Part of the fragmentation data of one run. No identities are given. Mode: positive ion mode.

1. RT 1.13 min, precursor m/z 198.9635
113.0044 (21)
114.9487 (21)
120.9773 (23)
122.9711 (27)
124.0306 (21)
134.9380 (40)
138.9539 (28)
140.9502 (21)
148.1090 (23)
148.9420 (23)
149.9581 (32)
156.9610 (100)
157.9615 (39)
158.9739 (34)
170.9147 (21)
172.0485 (10)
174.9751 (73)
176.9784 (41)
177.9807 (18)
188.9849 (30)
195.9012 (17)

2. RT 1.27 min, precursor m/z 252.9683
102.9350 (33)
103.0542 (31)
111.0744 (44)
134.1045 (36)
135.9199 (28)
136.9242 (28)
152.9487 (30)
156.9673 (23)
167.0104 (30)
173.0758 (43)
175.9056 (27)
182.9375 (35)
182.9913 (25)
183.9133 (30)
190.9102 (38)
192.9590 (36)
198.9302 (60)
199.8514 (36)
201.9192 (28)
210.9352 (27)
214.9112 (36)
216.9403 (100)
222.9032 (23)
234.1464 (23)
234.9512 (68)
235.9468 (27)
236.9430 (34)
238.0672 (43)

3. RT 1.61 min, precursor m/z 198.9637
106.9929 (32)
114.0988 (12)
115.0533 (31)
117.0258 (32)
120.9532 (100)
122.9457 (27)
125.0034 (40)
138.9574 (52)
139.9446 (80)
140.9549 (29)
155.0582 (21)
156.9614 (96)
158.9638 (63)
174.9684 (39)
174.9938 (49)
176.9663 (38)

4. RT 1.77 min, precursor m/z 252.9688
95.0860 (36)
102.9473 (36)
103.0524 (46)
130.0106 (37)
134.9404 (40)
136.9150 (39)
149.9045 (39)
156.9740 (48)
165.8988 (7)
179.2070 (39)
183.9051 (32)
184.9445 (27)
196.9221 (33)
198.9260 (73)
199.9193 (36)
200.9252 (33)
208.2558 (28)
209.9337 (41)
212.9320 (33)
214.9524 (22)
216.9413 (67)
217.9275 (34)
218.8952 (25)
218.9335 (34)
234.9498 (100)
235.9472 (41)
236.9572 (27)

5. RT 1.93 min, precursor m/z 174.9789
47.9125 (17)
92.9016 (14)
116.9380 (23)
116.9718 (18)
118.9693 (24)
122.9489 (16)
123.9484 (20)
127.9377 (19)
132.0839 (21)
133.9340 (25)
133.9778 (19)
134.9425 (22)
138.9535 (82)
138.9714 (15)
140.9588 (20)
148.9457 (16)
151.0372 (15)
152.9536 (15)
156.9597 (100)
157.9598 (30)
166.9616 (16)
174.9776 (45)

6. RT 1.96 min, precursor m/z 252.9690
79.8761 (29)
105.0685 (35)
134.9380 (32)
135.9039 (29)
142.9731 (25)
150.9615 (32)
152.9563 (38)
158.9287 (24)
164.9669 (37)
165.9065 (39)
171.0657 (30)
177.9064 (41)
182.9135 (41)
187.0254 (33)
194.9413 (33)
198.9334 (83)
204.8460 (5)
206.9537 (32)
216.9237 (38)
216.9441 (100)
217.8980 (41)
232.9666 (29)
234.2686 (14)
234.8356 (5)
234.9511 (35)
235.9627 (41)
236.9415 (38)
239.9292 (50)

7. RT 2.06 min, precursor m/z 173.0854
59.9327 (41)
92.8977 (33)
106.9949 (40)
116.9271 (66)
120.0813 (31)
120.9474 (41)
131.0862 (13)
133.9801 (56)
138.9502 (100)
139.9500 (41)
141.8353 (32)
151.0152 (35)
152.9488 (81)
153.0152 (46)
153.9498 (38)
156.9708 (38)
168.9530 (37)

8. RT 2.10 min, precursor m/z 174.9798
48.9667 (21)
77.9893 (23)
101.0096 (16)
111.0053 (21)
115.9623 (26)
116.9331 (16)
116.9707 (20)
117.9296 (18)
120.9357 (19)
120.9532 (17)
120.9751 (23)
124.9744 (17)
126.0022 (21)
127.9355 (19)
131.9536 (12)
133.0028 (14)
133.9732 (33)
138.9501 (48)
140.9595 (30)
156.9599 (100)
157.9565 (16)
158.9628 (25)
160.9751 (27)
169.0462 (21)

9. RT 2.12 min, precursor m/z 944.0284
478.4089 (17)
571.2506 (100)
659.6435 (37)
689.6680 (77)
762.9061 (86)
785.6237 (43)
808.6464 (69)
918.0837 (54)

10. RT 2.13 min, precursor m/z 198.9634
79.0704 (32)
96.8936 (26)
104.9970 (46)
106.9908 (31)
112.0816 (27)
116.9312 (28)
118.9259 (9)
118.9411 (21)
120.9553 (36)
126.0268 (43)
134.9413 (34)
138.9547 (54)
139.9575 (29)
140.9573 (38)
141.9632 (32)
152.9485 (30)
155.9889 (32)
156.9629 (57)
158.9670 (37)
170.9613 (18)
174.9703 (100)
175.9206 (16)
175.9814 (26)
176.9756 (26)
192.9840 (23)

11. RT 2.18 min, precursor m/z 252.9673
119.0825 (39)
134.9404 (40)
138.9559 (20)
152.9490 (29)
162.9231 (26)
168.1470 (20)
180.9163 (47)
198.9307 (83)
199.9109 (29)
200.9394 (45)
206.0471 (24)
216.9355 (100)
217.9216 (41)
234.9479 (69)
235.0279 (12)

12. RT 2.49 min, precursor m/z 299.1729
133.1016 (13)
133.1269 (17)
136.0613 (100)
146.9583 (29)
152.0518 (32)
153.0474 (31)
154.0166 (9)
185.9707 (45)
194.9079 (29)
201.9365 (40)
210.9038 (31)
214.9232 (31)
215.8931 (9)
216.9384 (33)
217.8569 (34)
222.9511 (34)
235.1987 (33)
238.0184 (25)
243.9041 (42)
249.8931 (26)
256.8280 (21)
272.9191 (16)
273.9361 (32)
282.8559 (24)

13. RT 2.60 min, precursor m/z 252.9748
105.0703 (43)
116.9309 (41)
139.0283 (31)
151.9190 (39)
156.9349 (60)
168.9787 (50)
179.0414 (22)
180.9159 (28)
183.1259 (10)
191.9181 (18)
198.9280 (100)
199.9273 (35)
200.9248 (30)
216.9373 (78)
217.9329 (11)
218.9374 (33)
232.8538 (28)
234.9489 (67)
235.1159 (44)
235.9314 (28)
235.9590 (47)
236.9445 (68)
237.0762 (46)
237.9505 (10)

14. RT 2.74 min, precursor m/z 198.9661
82.0737 (52)
106.9909 (40)
116.9278 (41)
116.9762 (43)
120.9488 (42)
122.9446 (26)
134.9442 (31)
138.9519 (35)
140.9596 (61)
141.0329 (15)
143.1254 (33)
143.1897 (8)
156.9619 (57)
158.9698 (67)
159.9389 (38)
174.9704 (100)
175.9776 (38)
176.9836 (29)

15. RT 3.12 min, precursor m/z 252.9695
133.9708 (20)
137.1293 (24)
164.9283 (20)
171.1904 (30)
173.8438 (9)
173.9436 (22)
183.9079 (27)
189.1323 (30)
191.0533 (21)
191.9209 (12)
198.9286 (23)
200.9333 (26)
208.9079 (21)
216.9334 (100)
217.9328 (28)
218.9370 (33)
229.9080 (32)
230.9261 (32)
234.9492 (76)
235.9835 (9)
236.9353 (15)
237.1253 (17)
239.9103 (32)
245.1206 (25)

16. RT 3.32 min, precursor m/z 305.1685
110.0556 (70)
113.0660 (72)
116.0269 (57)
124.0818 (77)
145.0945 (28)
158.1220 (73)
163.0758 (53)
164.0635 (62)
164.9186 (77)
168.1111 (25)
180.0983 (23)
187.1400 (40)
191.9297 (100)
204.1461 (88)
214.0986 (67)
226.9216 (45)
259.0180 (63)
264.9683 (48)
282.1906 (52)
287.9167 (83)
288.0012 (48)
290.0484 (42)
290.8964 (88)
297.1454 (78)

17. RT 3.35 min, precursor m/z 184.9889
56.0858 (40)
88.9522 (28)
95.9672 (25)
97.9702 (31)
98.9657 (29)
106.9620 (32)
116.9731 (100)
120.9476 (30)
120.9632 (33)
121.9556 (28)
122.9732 (22)
123.0748 (21)
126.9637 (26)
127.8882 (34)
128.9596 (27)
133.9571 (26)
138.9507 (33)
139.9617 (28)
155.9840 (24)
156.9724 (32)

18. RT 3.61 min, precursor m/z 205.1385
98.9717 (32)
100.9537 (33)
101.9561 (37)
102.9675 (38)
120.0879 (37)
120.8766 (32)
120.9532 (14)
128.0661 (44)
135.9317 (34)
137.9604 (35)
138.9253 (47)
138.9613 (100)
140.0725 (25)
140.9596 (36)
142.1199 (31)
147.9613 (41)
154.9888 (34)
164.9694 (32)
167.9353 (34)
170.9589 (30)
176.1347 (33)
182.9727 (17)
202.1627 (31)

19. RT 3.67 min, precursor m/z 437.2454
110.0867 (36)
152.0322 (81)
159.0894 (79)
222.9066 (32)
240.0156 (43)
247.0350 (13)
258.1120 (64)
259.1266 (66)
271.1366 (87)
275.0837 (89)
278.8732 (100)
287.1502 (94)
297.0833 (85)
340.8628 (79)
344.8875 (79)
348.8613 (38)
355.3486 (98)
356.8548 (72)
362.1457 (26)
372.1643 (98)
375.1923 (91)
375.7207 (87)
388.8740 (70)
396.2088 (79)
397.0491 (83)
400.9454 (70)
403.2003 (89)
435.1967 (64)

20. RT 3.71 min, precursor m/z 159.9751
101.9481 (40)
103.0544 (33)
115.0512 (26)
117.0603 (36)
138.9536 (26)
142.0660 (31)
143.0717 (100)
156.0787 (44)
158.0974 (60)

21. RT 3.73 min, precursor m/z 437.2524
102.0887 (68)
123.1168 (79)
130.0854 (93)
157.1346 (96)
188.0010 (70)
194.1167 (62)
213.1178 (62)
213.2602 (66)
239.8612 (62)
248.9123 (59)
255.8718 (68)
303.8867 (100)
313.8346 (89)
329.8444 (73)
329.8914 (79)
330.8175 (59)
342.8409 (70)
347.3125 (79)
349.8171 (75)
351.8377 (79)
360.8549 (96)
365.8211 (68)
372.4405 (54)
387.8499 (54)
399.1933 (64)
404.2157 (61)
417.2322 (64)
419.1942 (66)

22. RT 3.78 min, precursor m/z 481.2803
120.0792 (95)
133.0648 (70)
136.0826 (70)
145.0630 (80)
165.1254 (75)
176.9280 (91)
200.0965 (80)
235.1376 (80)
258.2301 (75)
270.1345 (57)
300.1890 (57)
325.1691 (77)
328.8655 (68)
330.3977 (70)
332.0822 (73)
341.2191 (89)
360.9722 (64)
364.3722 (84)
387.3132 (70)
407.8293 (100)
411.3177 (93)
412.2749 (86)
413.3344 (93)
416.8909 (89)
420.3034 (59)
428.8544 (68)
433.7319 (93)
472.8488 (61)

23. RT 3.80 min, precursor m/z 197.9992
72.9547 (23)
105.0704 (26)
114.0030 (13)
116.9288 (20)
116.9847 (15)
118.9433 (15)
120.9487 (18)
123.0548 (5)
137.0221 (20)
138.9509 (100)
139.9576 (22)
140.8390 (6)
140.9737 (24)
141.0800 (15)
141.1013 (12)
145.0749 (16)
154.9887 (17)
156.9687 (48)
157.1295 (8)
158.9667 (27)
160.9675 (12)
171.9804 (21)
174.9747 (47)
175.9693 (20)
176.9861 (29)
177.8531 (8)

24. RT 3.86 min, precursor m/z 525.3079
120.0750 (72)
137.0783 (60)
207.1142 (72)
211.1496 (100)
227.1403 (62)
236.0604 (81)
251.0146 (64)
273.1429 (60)
279.1126 (66)
292.8650 (81)
294.9669 (58)
297.1142 (85)
297.1588 (75)
314.1947 (51)
316.1841 (70)
354.8536 (75)
381.8295 (62)
384.9160 (96)
390.0761 (98)
412.8777 (70)
413.2701 (58)
420.7936 (87)
432.8042 (74)
445.8156 (53)
454.2985 (66)
479.7559 (57)
497.8322 (74)
504.0555 (74)

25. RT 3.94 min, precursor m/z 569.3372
133.0510 (55)
152.0639 (100)
219.1218 (68)
220.9346 (48)
230.9505 (42)
241.1267 (58)
267.1494 (54)
283.0666 (75)
290.9093 (51)
305.8397 (83)
354.8344 (59)
388.3517 (55)
404.3117 (61)
410.8776 (30)
412.2020 (43)
449.3058 (46)
453.2634 (52)
470.7950 (45)
483.2274 (51)
486.1501 (48)
488.4920 (46)
491.1792 (49)
513.1039 (49)
519.2810 (59)
525.2807 (61)
539.9519 (48)
566.2762 (42)
567.6790 (49)

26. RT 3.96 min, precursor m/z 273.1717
95.9379 (46)
97.9880 (44)
169.0850 (32)
176.9015 (58)
184.1101 (45)
185.1196 (32)
187.0906 (35)
192.9592 (12)
195.0912 (30)
198.1164 (43)
198.9260 (93)
200.1081 (49)
200.9335 (51)
203.0693 (43)
203.9125 (18)
206.9937 (57)
216.9353 (94)
224.8929 (37)
225.9447 (61)
234.9474 (100)
242.1508 (33)
254.1491 (23)
254.8413 (40)
256.1645 (43)
257.1628 (54)
261.2035 (36)
263.9643 (57)

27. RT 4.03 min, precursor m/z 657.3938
108.9495 (47)
143.0946 (100)
145.0441 (58)
201.1201 (77)
233.1279 (60)
245.1182 (73)
265.9281 (63)
291.1747 (53)
294.9979 (56)
299.1557 (79)
331.2671 (47)
336.8000 (55)
343.0346 (61)
350.8719 (68)
378.1942 (73)
443.9938 (63)
468.7683 (52)
474.8295 (74)
503.0553 (48)
503.4661 (79)
509.2527 (58)
513.2672 (55)
541.9296 (77)
543.9564 (60)
545.3173 (84)
574.6870 (55)
579.2671 (58)
638.2689 (55)

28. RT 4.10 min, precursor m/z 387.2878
76.0575 (9)
117.0561 (7)
120.0750 (9)
130.0629 (8)
136.0781 (10)
178.1195 (29)
179.0420 (11)
191.0153 (10)
200.0855 (7)
202.1630 (8)
205.1302 (100)
205.1625 (10)
206.1326 (25)
222.9038 (8)
223.1386 (8)
229.9569 (8)
262.1763 (8)
265.0622 (8)
275.1302 (9)
282.9198 (9)
289.0017 (7)
290.0753 (8)
295.8771 (8)
306.9028 (10)
310.8942 (8)
354.8875 (8)
358.8581 (11)
370.9024 (10)

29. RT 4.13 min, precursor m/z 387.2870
178.1194 (20)
179.1184 (4)
205.1294 (100)
206.1331 (14)

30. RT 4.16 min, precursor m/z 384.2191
106.0808 (9)
129.9607 (12)
156.1383 (9)
178.1188 (15)
183.1490 (18)
197.0869 (8)
204.1088 (7)
205.1295 (100)
206.1345 (13)
218.9305 (6)
263.7672 (10)
271.1299 (6)
273.1411 (7)
274.1436 (7)
283.8677 (7)
306.8711 (8)
317.8318 (8)
322.2077 (8)
323.1194 (8)
326.0096 (6)
327.8882 (10)
329.4001 (10)
329.8730 (8)
343.8346 (7)
349.6795 (7)
350.9014 (12)
382.2689 (7)
382.3000 (7)

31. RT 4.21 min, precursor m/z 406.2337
98.0669 (62)
129.1119 (79)
133.0925 (89)
154.1797 (60)
159.0944 (56)
177.1082 (62)
189.1108 (63)
232.9727 (70)
239.1437 (59)
270.1052 (60)
274.9847 (60)
293.9116 (71)
302.8019 (57)
302.8296 (59)
318.2898 (68)
323.2233 (57)
325.1047 (83)
337.8672 (60)
338.8704 (65)
343.8385 (65)
347.1756 (60)
356.9074 (100)
378.4184 (59)
389.1920 (59)
391.1736 (62)
403.1883 (62)
404.2241 (67)
404.2789 (81)

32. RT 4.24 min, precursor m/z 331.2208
126.9088 (69)
129.1044 (79)
148.0145 (65)
155.9170 (68)
189.0532 (90)
191.0728 (100)
193.1114 (81)
206.8878 (65)
214.1185 (68)
215.0545 (82)
221.0945 (60)
231.8863 (63)
234.8722 (81)
243.9413 (63)
248.8715 (66)
251.9203 (74)
256.8726 (76)
258.9182 (66)
270.9267 (81)
273.1643 (76)
282.3439 (65)
287.0860 (79)
295.1890 (73)
310.1643 (73)
313.1968 (65)
318.8616 (60)
319.0713 (63)
329.1894 (61)

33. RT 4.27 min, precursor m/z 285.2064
82.0484 (24)
98.9776 (19)
99.0172 (25)
123.0792 (21)
125.0723 (20)
141.0234 (19)
171.1020 (22)
177.9435 (19)
183.1030 (26)
184.1115 (76)
184.9406 (20)
185.1187 (95)
185.1459 (23)
186.1254 (28)
196.1035 (20)
199.1288 (31)
207.9484 (20)
212.1431 (36)
212.1845 (19)
212.9086 (22)
216.9397 (24)
222.9361 (24)
224.8899 (25)
233.9183 (19)
240.1734 (100)
244.9309 (20)
246.9410 (20)
283.2241 (32)

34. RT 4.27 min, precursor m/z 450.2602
123.9375 (44)
124.0793 (68)
135.0906 (52)
143.0801 (56)
145.0822 (61)
173.1257 (65)
219.0983 (59)
227.0171 (42)
265.0294 (58)
268.2013 (61)
289.1400 (65)
335.2088 (70)
336.2481 (66)
337.2599 (58)
340.2602 (58)
347.9111 (100)
354.8945 (41)
373.1746 (44)
387.9754 (65)
388.3911 (66)
389.0504 (58)
391.0158 (58)
405.8796 (42)
411.8870 (42)
414.8614 (45)
429.0192 (42)
433.2470 (54)
447.7294 (54)

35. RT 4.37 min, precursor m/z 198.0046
91.0046 (39)
100.9533 (45)
102.8969 (33)
116.9549 (50)
117.9255 (29)
120.9530 (53)
122.9495 (26)
123.9531 (28)
125.0035 (26)
135.0792 (36)
136.9758 (22)
138.9541 (100)
139.0029 (45)
139.9567 (46)
140.9598 (20)
153.0647 (26)
156.9668 (87)
156.9756 (72)
158.9704 (30)
166.0784 (42)
166.1220 (30)
166.9543 (26)
166.9723 (35)
170.0962 (33)
174.9726 (28)
175.9764 (34)
186.9384 (43)
194.9414 (29)

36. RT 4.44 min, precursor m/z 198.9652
89.8821 (19)
103.9514 (7)
106.9930 (26)
116.9311 (22)
116.9752 (29)
120.9533 (19)
122.9434 (21)
138.9499 (100)
140.9621 (38)
150.9567 (17)
156.9711 (91)
157.9566 (61)
157.9742 (15)
158.0242 (31)
158.9739 (17)
163.9664 (29)
166.9593 (14)
173.1206 (16)
174.9744 (32)
175.9669 (26)
176.9765 (34)
183.0940 (22)
189.0204 (22)

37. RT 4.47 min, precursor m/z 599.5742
52.9543 (94)
161.0206 (66)
170.0570 (76)
195.0940 (88)
200.0965 (72)
213.1497 (84)
228.0830 (88)
262.1437 (86)
287.1331 (64)
292.8919 (66)
361.0289 (72)
370.8941 (64)
375.1766 (68)
386.2132 (100)
387.2035 (86)
424.8942 (66)
472.7838 (68)
473.6758 (52)
483.7527 (52)
487.4245 (60)
488.4306 (58)
498.8136 (58)
502.0685 (62)
504.2919 (70)
504.8999 (96)
505.2578 (60)
536.0649 (78)
580.2390 (56)

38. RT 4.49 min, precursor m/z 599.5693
110.0699 (52)
140.1431 (91)
228.9224 (37)
239.1558 (42)
284.1359 (46)
342.9161 (46)
348.2627 (38)
350.1782 (46)
391.1495 (74)
403.0680 (56)
412.2829 (40)
433.8686 (39)
434.8226 (36)
448.0663 (37)
450.8302 (40)
460.4045 (43)
465.1074 (54)
475.8484 (54)
482.8250 (50)
487.4061 (37)
488.4173 (40)
502.0550 (52)
504.2746 (100)
505.8619 (58)
516.9434 (44)
531.0901 (43)
552.4041 (37)
559.2504 (40)

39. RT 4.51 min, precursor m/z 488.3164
111.0746 (68)
120.0727 (63)
122.0591 (71)
135.1162 (78)
153.1311 (69)
154.0957 (76)
208.1294 (88)
215.1772 (76)
260.1593 (69)
269.1019 (69)
281.1013 (80)
314.8441 (80)
336.1827 (61)
391.0790 (66)
395.8997 (83)
407.1907 (78)
407.3875 (63)
413.2530 (78)
414.2754 (73)
418.7911 (64)
426.9771 (76)
448.8380 (64)
454.2644 (86)
470.2788 (68)
470.3205 (64)
475.7229 (100)
486.1023 (76)
486.7784 (64)

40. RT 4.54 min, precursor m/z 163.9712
86.9551 (29)
96.0804 (21)
111.0956 (24)
119.9572 (37)
120.0837 (45)
124.0733 (100)
124.1260 (7)
132.0864 (36)
133.0741 (37)
135.0930 (9)
152.9539 (12)

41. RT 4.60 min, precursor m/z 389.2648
59.9482 (30)
116.0095 (38)
124.0771 (29)
136.0733 (24)
157.0798 (30)
159.0893 (27)
162.0857 (27)
171.1151 (32)
185.0896 (25)
191.1058 (37)
214.1069 (25)
215.8930 (29)
225.1079 (33)
227.1192 (28)
228.0289 (27)
229.1544 (42)
253.1348 (29)
254.0635 (33)
262.1889 (31)
278.9462 (33)
279.0393 (33)
281.1212 (26)
282.8882 (33)
288.8762 (37)
317.9275 (27)
321.3829 (39)
352.6521 (31)
387.2391 (100)

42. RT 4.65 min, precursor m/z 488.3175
120.0816 (62)
122.0482 (49)
130.0448 (71)
141.0426 (48)
150.0876 (41)
207.0027 (42)
215.1812 (49)
223.0882 (57)
229.0765 (64)
244.0879 (44)
284.1566 (40)
294.8852 (40)
310.8277 (59)
311.1155 (42)
336.3948 (42)
337.8127 (47)
340.2535 (53)
358.3381 (49)
364.2057 (44)
379.0231 (57)
392.8251 (82)
395.8488 (60)
413.2690 (100)
414.2705 (44)
416.7819 (40)
428.8611 (49)
429.8408 (52)
444.2876 (49)

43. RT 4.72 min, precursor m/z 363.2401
52.8936 (24)
108.0807 (24)
112.0880 (31)
123.1058 (25)
130.0516 (34)
130.9405 (28)
132.9892 (31)
136.0757 (24)
140.1433 (26)
151.0888 (29)
154.0562 (25)
205.1196 (29)
234.0920 (31)
234.1821 (100)
235.1902 (48)
236.1185 (25)
253.0463 (30)
260.1079 (24)
277.9035 (38)
283.2109 (25)
300.1945 (25)
315.8832 (30)
318.2152 (30)
323.2126 (25)
334.3969 (25)
346.1194 (25)
361.2145 (34)
361.2409 (27)

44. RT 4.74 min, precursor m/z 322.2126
113.9990 (19)
136.0734 (18)
136.9199 (15)
148.0946 (17)
160.0701 (20)
162.0941 (15)
163.0553 (16)
181.0789 (23)
181.9835 (21)
186.9248 (16)
188.2333 (21)
208.1726 (21)
209.9453 (21)
216.1185 (20)
217.1145 (19)
218.1527 (21)
220.1655 (17)
227.0564 (17)
229.1577 (15)
245.0620 (19)
246.1483 (43)
246.1810 (31)
247.1871 (17)
248.1597 (22)
258.9121 (18)
264.1564 (100)
265.1662 (26)
290.1024 (15)

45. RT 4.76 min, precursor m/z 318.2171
107.0857 (77)
116.0568 (84)
117.8369 (56)
124.0152 (64)
128.0303 (100)
137.0806 (64)
138.1196 (59)
148.0728 (52)
149.0067 (57)
153.0130 (56)
164.9185 (67)
168.9818 (51)
172.9976 (79)
181.0729 (74)
185.0600 (52)
187.1235 (49)
192.8959 (69)
194.0780 (52)
195.0887 (52)
195.9180 (56)
205.1340 (52)
209.1497 (51)
255.1563 (52)
271.2088 (74)
283.1173 (51)
284.1933 (59)
295.9455 (77)
302.9718 (59)

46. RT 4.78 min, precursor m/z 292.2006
77.0571 (54)
100.0758 (58)
116.0676 (69)
129.0661 (53)
140.1057 (59)
160.1313 (100)
170.9565 (58)
184.0569 (63)
212.0965 (51)
212.9061 (64)
214.1276 (63)
214.1479 (50)
215.0606 (51)
222.0161 (58)
222.1378 (50)
222.2416 (62)
225.1470 (55)
229.8935 (72)
235.0982 (54)
244.0940 (51)
244.1313 (64)
245.1306 (63)
247.0258 (49)
255.0960 (68)
262.1248 (56)
267.0555 (56)
274.2329 (51)
283.0504 (65)

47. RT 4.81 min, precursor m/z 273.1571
58.0707 (65)
95.0865 (82)
124.9835 (57)
141.0236 (61)
152.9416 (69)
170.1013 (79)
173.0055 (69)
176.0768 (62)
176.9812 (71)
185.0573 (64)
188.0831 (67)
192.0950 (71)
195.1054 (58)
205.1482 (74)
211.1439 (58)
213.1267 (74)
215.1481 (56)
218.1127 (65)
219.0662 (75)
225.1141 (100)
226.1212 (76)
227.1734 (57)
232.1775 (72)
236.1277 (69)
243.0998 (82)
244.1250 (60)
248.9911 (60)
253.1303 (58)

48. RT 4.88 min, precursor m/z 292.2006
80.0275 (25)
91.0540 (23)
98.8728 (30)
103.0545 (22)
104.9666 (23)
106.0727 (32)
130.8996 (23)
134.9382 (24)
148.0753 (32)
152.0691 (22)
161.0638 (23)
168.0671 (24)
168.9767 (40)
175.0009 (22)
180.1142 (23)
181.0713 (100)
185.1142 (25)
194.0829 (65)
195.0835 (25)
196.0853 (22)
209.1041 (29)
210.1012 (22)
213.9238 (33)
222.9246 (23)
224.0612 (26)
230.9328 (26)
253.1953 (26)
262.9342 (36)

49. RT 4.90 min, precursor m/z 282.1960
64.9154 (17)
72.8835 (9)
76.0575 (19)
105.9129 (9)
114.0713 (14)
117.9558 (12)
142.9423 (16)
151.9636 (12)
158.1069 (10)
171.0268 (11)
171.0995 (10)
171.1414 (16)
181.0744 (13)
184.1108 (100)
185.1105 (18)
190.1003 (15)
198.0187 (15)
203.0611 (9)
203.9214 (13)
211.1324 (11)
211.1555 (11)
212.1459 (23)
218.1716 (11)
226.0678 (9)
229.0854 (10)
231.0841 (10)
268.2050 (12)
269.0695 (10)

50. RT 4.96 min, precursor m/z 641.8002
120.9839 (26)
199.1685 (20)
211.1495 (22)
213.0917 (25)
229.1544 (21)
232.0469 (21)
275.1364 (22)
310.1047 (25)
315.1407 (21)
365.1363 (25)
460.8549 (21)
465.0775 (24)
471.9404 (21)
502.1042 (28)
516.8304 (22)
531.0445 (20)
531.8291 (27)
544.0345 (31)
545.0284 (21)
548.7662 (24)
560.8663 (25)
599.8240 (23)
624.7435 (21)
629.4486 (24)
639.3589 (30)
639.4000 (30)
639.7793 (100)
640.2457 (26)

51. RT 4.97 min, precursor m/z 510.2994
128.0662 (65)
138.0633 (95)
154.0610 (77)
190.0123 (79)
199.0224 (68)
219.1514 (63)
231.0384 (82)
234.1894 (82)
238.9959 (67)
251.1816 (79)
258.1182 (82)
280.1875 (79)
286.2199 (86)
301.1415 (88)
329.0208 (86)
364.9120 (100)
371.0859 (72)
379.2279 (95)
394.4277 (93)
396.8625 (79)
411.4792 (72)
453.2255 (61)
455.5335 (72)
463.2807 (74)
471.3698 (93)
474.2522 (61)
504.2697 (63)
508.2923 (70)

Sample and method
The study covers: Acropora, Porites
MS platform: maXis
Extract: 70% methanol
Method: maXis qTOF positive mode
Transect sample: C
Material: coral or algae tissue disc
Setting: Vostok island
Study: Southern Line Islands Coral Interactions metabolome
Accession: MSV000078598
